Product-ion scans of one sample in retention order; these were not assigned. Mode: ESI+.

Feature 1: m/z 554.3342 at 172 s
```text
143.1178, 10
181.0481, 15
185.1675, 9
211.1819, 9
239.0890, 14
243.1686, 10
251.0900, 12
293.1830, 9
337.1034, 100
338.1082, 20
365.1261, 9
387.2075, 9
470.9165, 10
552.2428, 12
```

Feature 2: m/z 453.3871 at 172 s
```text
109.1022, 8
149.0534, 9
182.1536, 11
223.0927, 11
225.1131, 10
227.0875, 12
228.0930, 9
239.0888, 100
240.0929, 19
251.1276, 14
278.1822, 9
305.1100, 9
381.1629, 9
435.3259, 11
```

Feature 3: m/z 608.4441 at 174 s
```text
133.0867, 27
177.1091, 33
221.1435, 15
237.0468, 10
327.1584, 19
351.1835, 10
397.2397, 12
411.1231, 10
441.2765, 10
443.2502, 12
503.3128, 14
517.2887, 10
591.3556, 100
592.3599, 41
```

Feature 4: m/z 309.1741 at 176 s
```text
145.0414, 44
147.0762, 48
149.0776, 48
167.1054, 46
185.0918, 50
192.1422, 48
228.1110, 48
229.1121, 50
231.1058, 83
259.0817, 48
291.1327, 100
293.1331, 74
293.2087, 52
307.1467, 76
```

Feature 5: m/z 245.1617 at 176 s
```text
97.0996, 15
107.0837, 24
109.0989, 10
125.0959, 100
126.0998, 11
135.0774, 13
143.1068, 12
153.0907, 14
171.1013, 99
172.1065, 21
189.1120, 65
190.1161, 8
227.1270, 96
228.1311, 15
```

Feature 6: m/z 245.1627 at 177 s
```text
97.1003, 16
98.1044, 5
107.0848, 12
125.0959, 80
126.0986, 9
135.0797, 8
143.1084, 11
153.0904, 5
157.0523, 9
171.1012, 100
172.1033, 6
189.1124, 47
227.1272, 52
228.1305, 9
```

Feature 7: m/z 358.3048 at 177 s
```text
105.0337, 6
123.0081, 6
131.0552, 5
163.0749, 28
164.0836, 7
185.1149, 7
199.1806, 100
199.9367, 5
200.1825, 16
227.1743, 77
228.1787, 10
245.1873, 19
286.1178, 8
287.1196, 9
```

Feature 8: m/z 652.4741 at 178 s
```text
133.0867, 13
177.1121, 14
221.1349, 10
222.1533, 5
265.1625, 8
307.1508, 5
309.1864, 11
337.1048, 24
338.1080, 5
397.2462, 6
591.3547, 7
635.3849, 100
636.3879, 37
637.3876, 9
```

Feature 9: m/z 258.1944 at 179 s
```text
101.0408, 78
105.0287, 81
121.0643, 84
127.1060, 81
135.0821, 84
142.0351, 91
173.0745, 84
193.9073, 81
201.0758, 97
207.1016, 81
217.0618, 81
217.0882, 88
219.0907, 100
241.1027, 81
```

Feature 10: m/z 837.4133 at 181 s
```text
107.0461, 17
167.0685, 20
205.0859, 36
217.0856, 20
235.0942, 33
247.0925, 18
265.1055, 100
306.0879, 15
315.0821, 21
330.1109, 31
383.1484, 18
401.1551, 56
402.1644, 34
419.1628, 17
```

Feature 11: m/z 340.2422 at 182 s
```text
105.0338, 39
133.0849, 100
146.0897, 19
155.1003, 36
163.0757, 100
177.1108, 81
178.1129, 25
199.1246, 45
221.1376, 45
243.1498, 33
265.1623, 17
323.1429, 15
338.1066, 52
338.1947, 17
```

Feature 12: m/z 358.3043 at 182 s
```text
133.0868, 20
144.0769, 14
163.0750, 53
164.0788, 10
166.0897, 11
177.1139, 13
188.1033, 10
199.1803, 100
221.1373, 9
227.1747, 96
228.1788, 12
245.1855, 29
246.1927, 11
340.2029, 9
```

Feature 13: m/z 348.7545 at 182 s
```text
124.0823, 7
133.0851, 20
177.1119, 21
185.1138, 100
186.1164, 19
188.1006, 10
199.1235, 19
221.1378, 15
222.1158, 10
243.1489, 13
333.1718, 9
340.2103, 42
340.7083, 26
347.1483, 18
```

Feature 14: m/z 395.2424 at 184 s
```text
142.0849, 30
171.1260, 31
185.1124, 46
195.0914, 34
213.0525, 34
230.0430, 30
235.1342, 30
244.1120, 30
249.1141, 35
253.1884, 31
298.0663, 31
299.1677, 33
392.2841, 36
393.1898, 100
```

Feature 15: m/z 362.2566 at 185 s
```text
102.0667, 26
105.0331, 22
133.0856, 81
155.1010, 32
163.0750, 65
164.0784, 49
177.1120, 77
178.1135, 20
199.1232, 73
221.1359, 100
243.1528, 32
265.1620, 30
340.2057, 19
343.1509, 33
```

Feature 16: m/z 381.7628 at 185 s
```text
133.0846, 16
185.1118, 9
210.1177, 8
232.1271, 8
359.6839, 7
362.2214, 27
362.7237, 15
370.7335, 22
371.2406, 10
371.7303, 14
373.2119, 100
373.7166, 38
374.2160, 9
379.1722, 9
```

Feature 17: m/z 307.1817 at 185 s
```text
95.0524, 53
101.0548, 57
118.0749, 49
133.1044, 53
165.1219, 55
171.0663, 57
193.1495, 62
202.1047, 51
232.0287, 55
244.0935, 53
246.1480, 51
247.0942, 60
289.1321, 53
305.1328, 100
```

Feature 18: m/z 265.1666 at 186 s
```text
95.0873, 17
127.0769, 25
141.0899, 26
163.0385, 18
167.1046, 24
180.1132, 35
189.1241, 22
197.1138, 20
207.1407, 24
209.1181, 100
211.0721, 18
233.1172, 17
249.1521, 25
263.1223, 67
```

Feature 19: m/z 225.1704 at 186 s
```text
121.1011, 13
123.0732, 11
125.0967, 13
133.0981, 12
137.0605, 17
137.0956, 16
150.1014, 13
163.1114, 12
165.1295, 14
167.1045, 14
189.1303, 9
207.1369, 100
208.1417, 38
221.0493, 9
```

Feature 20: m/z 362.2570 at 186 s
```text
105.0338, 28
123.0743, 14
131.0728, 12
133.0831, 26
163.0748, 100
164.0781, 26
177.1092, 17
221.1347, 16
308.2149, 18
326.2311, 47
327.2349, 23
343.1505, 16
345.2311, 12
360.2403, 21
```

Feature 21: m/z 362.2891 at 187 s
```text
105.0327, 37
125.0942, 21
163.0743, 70
214.1402, 18
215.1780, 15
228.1560, 12
233.1887, 22
251.2012, 45
269.2116, 14
280.2297, 18
307.1837, 13
308.2205, 44
326.2309, 100
327.2314, 27
```

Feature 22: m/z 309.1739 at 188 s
```text
93.0739, 2
109.0668, 2
151.0725, 4
209.1113, 4
219.1201, 2
222.0614, 3
273.1228, 3
275.1856, 2
291.1334, 100
292.1364, 19
293.1460, 2
307.1512, 18
```

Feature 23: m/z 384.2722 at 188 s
```text
121.0686, 21
124.0788, 25
133.0857, 50
177.1115, 100
181.0509, 21
199.1254, 40
221.1369, 51
243.1490, 62
259.1008, 21
265.1608, 30
309.1896, 19
362.2171, 27
381.2180, 20
382.2182, 37
```

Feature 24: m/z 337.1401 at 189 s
```text
107.0488, 47
131.0728, 28
147.9823, 27
166.0904, 47
176.0799, 29
192.1015, 49
215.1443, 27
228.0839, 26
283.1553, 100
284.1554, 39
290.1201, 26
301.1602, 54
317.0729, 27
335.1842, 97
```

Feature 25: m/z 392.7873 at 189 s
```text
133.0845, 68
155.0971, 30
177.1125, 40
188.1011, 23
199.1254, 17
210.1149, 33
221.1386, 32
243.1497, 26
261.1566, 38
265.1610, 32
362.2249, 21
384.2361, 100
384.7351, 57
390.1810, 17
```

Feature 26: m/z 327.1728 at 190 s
```text
107.0475, 33
107.0825, 28
160.0690, 31
165.1270, 29
172.1009, 28
195.1025, 44
262.1451, 31
275.1619, 29
285.2841, 58
295.1861, 68
296.1319, 28
309.1690, 35
325.1613, 30
325.1967, 100
```

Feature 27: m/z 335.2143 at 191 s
```text
106.0378, 45
123.0435, 48
138.9338, 41
143.1107, 45
147.0695, 48
149.0592, 100
166.0891, 39
183.1466, 45
195.0998, 37
221.0819, 41
227.1272, 37
264.1338, 39
269.1861, 39
333.2515, 39
```

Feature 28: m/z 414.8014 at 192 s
```text
102.0674, 14
133.0852, 23
134.0880, 14
177.1103, 42
181.0508, 20
188.1045, 24
221.1350, 17
233.0796, 83
254.1396, 15
265.1641, 21
284.1591, 21
406.2470, 100
406.7477, 44
412.2134, 16
```

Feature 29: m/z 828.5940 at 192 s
```text
173.0929, 70
221.1351, 74
300.1556, 58
315.8997, 79
400.2036, 87
411.1756, 53
422.0314, 51
431.9247, 62
546.1573, 91
639.3748, 53
795.7366, 57
811.4965, 83
812.5012, 100
825.9727, 77
```

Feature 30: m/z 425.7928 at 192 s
```text
105.0328, 42
133.0870, 44
149.0584, 30
155.1096, 32
213.1053, 32
221.1410, 39
265.1655, 31
406.2478, 50
414.7637, 65
415.2617, 31
417.2409, 100
417.7371, 81
418.2474, 37
423.2794, 53
```

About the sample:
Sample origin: Homo sapiens
Acquired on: maXis
Study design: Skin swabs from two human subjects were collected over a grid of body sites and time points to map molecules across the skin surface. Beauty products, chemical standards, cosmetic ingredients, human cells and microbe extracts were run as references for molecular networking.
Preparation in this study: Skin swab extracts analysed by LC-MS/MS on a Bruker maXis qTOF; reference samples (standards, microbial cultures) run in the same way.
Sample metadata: material: skin swab
Project: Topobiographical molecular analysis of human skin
